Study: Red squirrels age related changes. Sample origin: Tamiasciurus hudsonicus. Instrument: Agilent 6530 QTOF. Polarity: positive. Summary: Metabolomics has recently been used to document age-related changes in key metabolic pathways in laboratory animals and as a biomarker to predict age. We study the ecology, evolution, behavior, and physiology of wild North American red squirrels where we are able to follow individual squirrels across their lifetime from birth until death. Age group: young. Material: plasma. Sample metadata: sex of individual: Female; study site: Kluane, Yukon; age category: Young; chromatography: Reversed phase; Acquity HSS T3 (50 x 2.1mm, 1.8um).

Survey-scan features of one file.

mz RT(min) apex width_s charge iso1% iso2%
536.371 22.61 8.9e3 8 1 36 -
482.327 22.62 2.2e4 3 - - -
704.445 22.63 9.7e3 4 1 41 24
508.376 22.64 4.9e4 3 1 30 10
530.359 22.64 4.3e4 3 - - -
84.960 22.64 2.0e4 14 - - -
99.969 22.64 1.1e4 14 - - -
125.986 22.65 4.5e4 14 - - -
143.959 22.65 3.1e4 15 - - -
184.985 22.65 2.7e4 15 1 8 38
303.231 22.65 1.9e4 4 - - -
145.954 22.65 1.2e4 15 - - -
353.266 22.66 2.8e4 3 1 22 -
168.982 22.66 1.0e4 10 1 14 -
441.296 22.66 2.0e4 3 1 29 -
282.165 22.67 1.9e4 6 2 23 -
543.344 22.68 5.2e4 5 2 59 -
805.024 22.68 2.7e4 5 2 90 -
552.331 22.68 2.5e4 5 2 62 -
814.011 22.69 1.3e4 4 2 83 -
524.372 22.70 2.2e6 4 1 31 6
482.325 22.71 6.1e4 4 1 25 6
281.663 22.72 6.0e4 6 1 6 -
290.649 22.72 1.6e4 6 2 33 -
504.307 22.72 1.3e4 3 1 26 -
808.032 22.72 1.3e4 5 2 87 -
544.345 22.72 1.2e4 6 - - -
311.162 22.72 1.2e4 6 2 33 -
619.293 22.73 8.9e3 7 1 45 -
305.247 22.74 2.3e4 3 1 22 -
433.783 22.74 1.0e4 2 - - -
361.171 22.74 9.7e3 3 - - -
546.355 22.75 6.5e5 7 1 28 5
421.783 22.75 2.0e4 3 2 47 -
357.301 22.75 1.2e4 3 1 26 -
379.283 22.76 1.5e5 3 1 22 3
385.275 22.76 1.1e4 3 - - -
572.370 22.76 1.5e5 2 1 31 8
550.387 22.76 8.4e4 3 1 31 -
337.168 22.76 6.5e4 4 1 20 40
319.195 22.76 5.1e4 4 1 20 -
599.435 22.76 2.6e4 3 1 42 -
281.247 22.76 1.3e4 4 1 24 -
335.167 22.76 1.2e4 4 1 22 -
362.190 22.76 1.1e4 4 - - -
411.251 22.77 1.3e4 4 1 32 -
672.419 22.77 9.0e3 3 1 48 -
325.212 22.78 1.8e4 4 - - -
466.330 22.83 2.0e4 3 1 32 -
538.388 22.85 1.4e5 4 1 29 6
560.369 22.85 1.4e5 4 1 29 7
288.671 22.85 1.8e4 3 2 35 -
363.250 22.86 9.7e3 3 1 24 -
469.333 22.87 1.4e4 6 1 30 -
395.222 22.88 7.0e4 4 1 22 40
532.375 22.88 5.2e4 3 1 29 7
510.393 22.88 3.8e4 3 1 31 8
295.195 22.88 2.9e4 4 1 18 -
732.479 22.88 2.7e4 3 1 40 -
354.196 22.88 1.9e4 4 1 22 40
468.346 22.88 1.8e4 3 - - -
678.471 22.88 1.4e4 3 1 46 13
700.453 22.88 1.1e4 3 1 39 14
336.222 22.89 2.7e4 4 - - -
379.223 22.89 1.5e4 3 1 34 -
551.435 22.89 1.2e4 3 - - -
503.371 22.89 1.2e4 3 - - -
574.387 22.90 1.1e4 3 1 37 -
569.385 22.91 4.1e4 4 1 32 12
585.378 22.91 5.7e4 6 1 35 12
567.370 22.95 4.1e4 6 1 34 -
583.365 22.96 1.5e5 4 1 34 -
380.210 22.96 7.4e4 4 1 24 38
321.211 22.96 5.7e4 4 1 19 -
603.465 22.96 2.8e4 3 1 39 -
364.207 22.96 2.5e4 4 1 34 -
339.184 22.96 1.7e4 4 1 22 39
362.236 22.96 1.5e4 4 - - -
327.227 22.96 1.4e4 4 1 20 -
378.206 22.96 1.3e4 4 - - -
332.292 22.96 1.2e4 3 - - -
283.263 22.96 9.4e3 4 - - -
578.411 22.96 9.2e3 6 1 40 17
381.296 22.97 2.7e4 3 - - -
812.543 22.97 9.5e3 4 1 46 -
574.385 22.98 1.4e5 3 1 31 6
552.404 22.99 1.1e5 4 1 32 7
295.678 23.00 1.0e4 4 2 41 -
293.248 23.01 3.5e4 3 1 20 5
315.229 23.01 1.4e4 3 1 25 -
540.357 23.07 1.1e4 3 2 52 -
562.369 23.07 1.1e4 3 2 60 -
518.342 23.08 1.0e4 3 2 48 -
788.548 23.09 9.1e3 5 1 52 -
810.531 23.09 9.0e3 5 1 54 -
863.710 23.11 9.5e3 46 - - -
343.262 23.12 9.5e3 4 1 30 -
413.268 23.13 6.2e4 3 1 27 4
365.247 23.13 3.6e4 3 1 27 -
391.286 23.14 1.2e4 3 1 28 -
371.317 23.16 4.1e4 3 1 25 4
763.606 23.16 2.3e4 3 1 47 14
416.374 23.16 1.2e4 3 1 28 -
393.299 23.16 2.9e5 3 1 22 4
319.264 23.17 7.5e4 3 1 23 -
341.246 23.17 4.0e4 3 1 22 -
179.109 23.17 1.8e4 3 2 21 -
445.330 23.19 3.4e4 3 1 29 -
167.108 23.21 2.1e4 3 2 26 -
295.264 23.21 2.6e4 3 1 22 -
423.254 23.24 5.8e4 4 1 27 40
323.227 23.24 2.9e4 4 1 18 -
364.254 23.24 2.1e4 4 1 25 -
407.252 23.24 1.9e4 4 1 36 -
382.227 23.24 1.5e4 4 1 26 43
607.499 23.24 9.3e3 3 1 48 -
836.546 23.24 9.0e3 4 1 56 -
585.384 23.25 9.1e3 3 1 33 -
360.325 23.30 1.3e5 3 1 24 -
338.342 23.30 8.4e4 3 1 24 4
580.435 23.31 3.9e4 3 1 36 10
602.417 23.31 2.4e4 3 1 37 -
309.695 23.31 9.1e3 4 2 31 -
367.262 23.35 1.4e4 3 1 30 -
838.557 23.37 9.2e3 8 1 52 -
816.577 23.39 1.2e4 6 1 60 -
175.622 23.40 1.1e4 3 2 28 -
598.399 23.40 8.9e3 3 2 71 -
576.386 23.41 9.6e3 3 2 59 -
441.298 23.44 1.6e4 9 1 30 6
594.450 23.50 1.3e4 4 1 38 -
541.354 23.51 2.8e4 3 1 30 10
525.361 23.52 1.7e4 3 1 37 10
143.959 23.55 5.4e4 57 - - -
184.985 23.55 4.5e4 56 - - -
145.955 23.55 2.1e4 56 - - -
84.960 23.56 3.3e4 57 - - -
485.361 23.61 1.2e5 4 1 31 6
445.368 23.61 3.5e4 3 1 32 6
186.981 23.61 1.9e4 57 - - -
947.731 23.61 9.5e3 3 1 59 23
675.546 23.66 2.0e4 3 1 42 11
697.527 23.66 9.3e3 3 1 45 14
127.957 23.68 1.1e4 57 - - -
555.370 23.71 2.2e4 3 1 38 -
140.995 23.71 1.6e4 57 - - -
608.465 23.71 4.1e4 4 1 35 8
630.447 23.71 2.6e4 4 1 36 9
323.710 23.71 1.0e4 4 2 39 -
539.375 23.72 1.5e4 3 1 35 -
99.969 23.75 1.8e4 57 - - -
701.561 23.76 4.8e4 4 1 42 10
723.545 23.76 2.6e4 4 1 43 13
370.257 23.76 1.3e4 4 2 46 -
641.408 23.77 5.5e4 3 1 35 13
497.365 23.77 4.0e4 4 1 30 11
778.541 23.78 1.9e4 4 1 53 18
800.536 23.78 1.5e4 3 1 55 20
625.413 23.80 1.2e4 4 1 39 -
774.565 23.80 1.1e4 4 1 49 -
796.544 23.80 9.2e3 4 1 50 -
743.571 23.80 8.9e3 4 1 40 15
721.586 23.81 1.4e4 4 1 47 -
901.728 23.83 1.0e5 22 1 62 21
125.986 23.83 7.5e4 57 - - -
141.960 23.83 1.5e4 56 - - -
168.982 23.85 3.6e4 61 - - -
689.561 23.86 8.4e4 4 1 40 10
711.542 23.86 5.1e4 3 1 45 10
364.258 23.86 1.7e4 4 2 43 -
469.366 23.89 4.5e4 3 1 34 7
429.373 23.90 4.1e4 3 1 31 -
293.179 23.90 2.7e4 4 2 35 -
592.461 23.90 2.5e4 3 1 38 13
754.538 23.90 1.8e4 4 1 46 16
620.492 23.90 1.6e4 3 1 35 19
828.556 23.90 9.0e3 3 1 48 20
569.385 23.91 7.6e5 3 1 34 11
564.430 23.91 1.5e5 4 1 34 -
649.328 23.91 1.2e4 4 1 35 -
566.875 23.91 9.1e3 3 - - -
547.404 23.91 2.8e5 4 1 33 11
839.568 23.91 1.5e4 3 2 115 -
848.558 23.91 1.2e4 2 2 82 -
831.572 23.92 1.9e4 3 2 115 -
553.391 23.93 1.1e6 5 1 34 11
823.575 23.93 2.4e4 3 2 103 -
576.465 23.93 2.1e4 8 1 39 -
531.409 23.94 8.8e5 4 1 33 11
815.579 23.94 2.4e4 3 2 115 -
604.497 23.94 2.0e4 5 1 40 -
804.551 23.95 5.5e4 6 1 48 15
730.538 23.95 2.4e4 4 1 48 14
558.378 23.95 1.4e4 4 2 65 -
559.373 23.95 9.6e3 3 2 62 -
285.181 23.96 3.3e4 4 2 36 -
633.334 23.96 9.6e3 5 1 42 52
742.537 23.96 1.9e4 3 1 43 15
780.555 23.98 4.6e5 5 1 48 13
802.536 23.99 1.9e5 4 1 47 -
